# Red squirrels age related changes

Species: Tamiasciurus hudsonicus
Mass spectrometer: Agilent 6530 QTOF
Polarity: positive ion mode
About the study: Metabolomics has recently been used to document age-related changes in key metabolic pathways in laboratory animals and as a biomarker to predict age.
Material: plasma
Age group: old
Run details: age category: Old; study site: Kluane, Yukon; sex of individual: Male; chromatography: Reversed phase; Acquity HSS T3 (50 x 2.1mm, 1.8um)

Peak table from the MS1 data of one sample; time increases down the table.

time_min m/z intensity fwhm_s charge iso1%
22.69 506.359 5.4e3 6 - -
22.71 811.010 2.7e3 5 - -
22.71 963.633 2.7e3 3 - -
22.72 808.031 1.4e4 5 1 45
22.72 291.150 6.9e3 5 - -
22.72 784.000 5.9e3 3 2 82
22.72 522.821 5.7e3 4 - -
22.72 551.831 4.8e3 5 - -
22.72 548.826 4.6e3 4 - -
22.72 550.828 3.8e3 5 - -
22.72 260.640 3.5e3 2 - -
22.72 816.512 2.9e3 6 - -
22.73 808.553 1.8e4 4 1 35
22.73 329.248 1.8e4 3 1 25
22.73 445.782 7.9e3 2 - -
22.73 627.468 4.6e3 3 - -
22.73 101.965 2.9e3 2 - -
22.74 459.808 1.5e4 3 2 58
22.74 496.364 1.3e4 2 - -
22.74 433.782 1.1e4 2 - -
22.74 619.297 9.4e3 5 1 47
22.74 361.170 8.4e3 3 - -
22.74 343.193 5.9e3 4 - -
22.74 468.795 4.6e3 3 - -
22.74 422.783 4.6e3 4 - -
22.75 339.288 1.7e4 3 1 28
22.75 374.326 1.2e4 3 - -
22.75 606.326 4.2e3 3 - -
22.75 634.420 4.0e3 4 1 55
22.75 367.196 3.5e3 4 - -
22.75 624.414 3.3e3 4 1 60
22.75 441.287 3.3e3 3 - -
22.75 198.129 3.2e3 2 - -
22.75 557.364 3.0e3 3 - -
22.76 720.438 1.5e4 4 1 45
22.76 772.475 1.4e4 4 1 43
22.76 746.462 1.4e4 4 1 44
22.76 712.430 1.2e4 4 - -
22.76 530.369 1.1e4 2 - -
22.76 740.449 1.1e4 3 1 49
